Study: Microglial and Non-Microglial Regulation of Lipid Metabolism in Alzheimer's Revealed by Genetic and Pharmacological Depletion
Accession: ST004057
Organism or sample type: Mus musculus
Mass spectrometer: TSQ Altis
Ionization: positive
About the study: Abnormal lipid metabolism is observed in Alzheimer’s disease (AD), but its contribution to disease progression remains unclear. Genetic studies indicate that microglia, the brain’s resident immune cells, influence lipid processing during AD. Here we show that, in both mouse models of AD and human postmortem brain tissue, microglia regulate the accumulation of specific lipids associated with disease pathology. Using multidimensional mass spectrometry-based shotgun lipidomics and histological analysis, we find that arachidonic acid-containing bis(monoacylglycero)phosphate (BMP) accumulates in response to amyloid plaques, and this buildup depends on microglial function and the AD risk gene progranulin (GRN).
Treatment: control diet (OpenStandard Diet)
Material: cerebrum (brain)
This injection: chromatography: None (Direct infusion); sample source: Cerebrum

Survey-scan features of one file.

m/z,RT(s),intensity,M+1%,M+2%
508.4,4,4.6e5,-,-
591.1,4,1.5e5,-,-
668.5,4,1.1e5,-,-
701.4,4,5.7e4,-,-
537.9,5,6.6e4,-,-
724.2,5,4.7e4,-,-
743.8,5,3.6e4,-,-
515.3,6,2.5e5,-,-
507.7,6,2.4e5,-,-
500.8,6,2.0e5,-,-
586.8,6,1.8e5,-,-
490.5,6,1.5e5,-,-
661.0,6,1.1e5,-,-
643.6,6,7.0e4,-,-
553.7,6,6.7e4,-,-
713.6,6,6.5e4,-,-
822.9,6,4.3e4,-,-
513.6,7,7.4e5,-,-
492.5,7,3.2e5,-,-
578.7,7,3.2e5,-,-
591.4,7,2.0e5,-,-
637.0,7,1.5e5,-,-
544.7,7,1.3e5,-,-
637.9,7,1.3e5,-,-
642.8,7,6.4e4,-,-
688.7,7,4.1e4,-,-
567.6,7,1.9e5,-,-
540.4,7,1.9e5,-,-
685.0,7,1.3e5,-,-
684.0,7,8.2e4,-,-
703.0,7,6.8e4,-,-
769.0,7,3.2e4,-,-
514.2,8,1.1e6,-,-
506.2,8,1.8e5,-,-
662.0,8,9.3e4,-,-
582.5,9,2.0e5,-,-
593.5,9,1.1e5,-,-
597.4,9,1.1e5,-,-
588.8,9,1.0e5,-,-
552.1,9,7.4e4,-,-
710.2,9,7.0e4,-,-
738.8,9,6.4e4,-,-
482.9,10,1.4e5,-,-
714.2,10,5.4e4,-,-
846.7,10,4.3e4,-,-
745.2,11,5.4e4,-,-
688.2,11,4.8e4,-,-
639.9,11,3.3e4,-,-
797.1,11,3.1e4,-,-
533.1,12,5.3e5,-,-
599.8,12,2.2e5,-,-
489.0,12,7.9e4,-,-
643.2,12,7.0e4,-,-
741.6,12,4.9e4,-,-
800.0,12,3.0e4,-,-
597.6,13,7.3e4,-,-
663.7,13,7.2e4,-,-
644.8,13,4.4e4,-,-
604.2,13,1.1e5,-,-
679.8,15,2.5e4,-,-
800.3,15,2.4e4,-,-
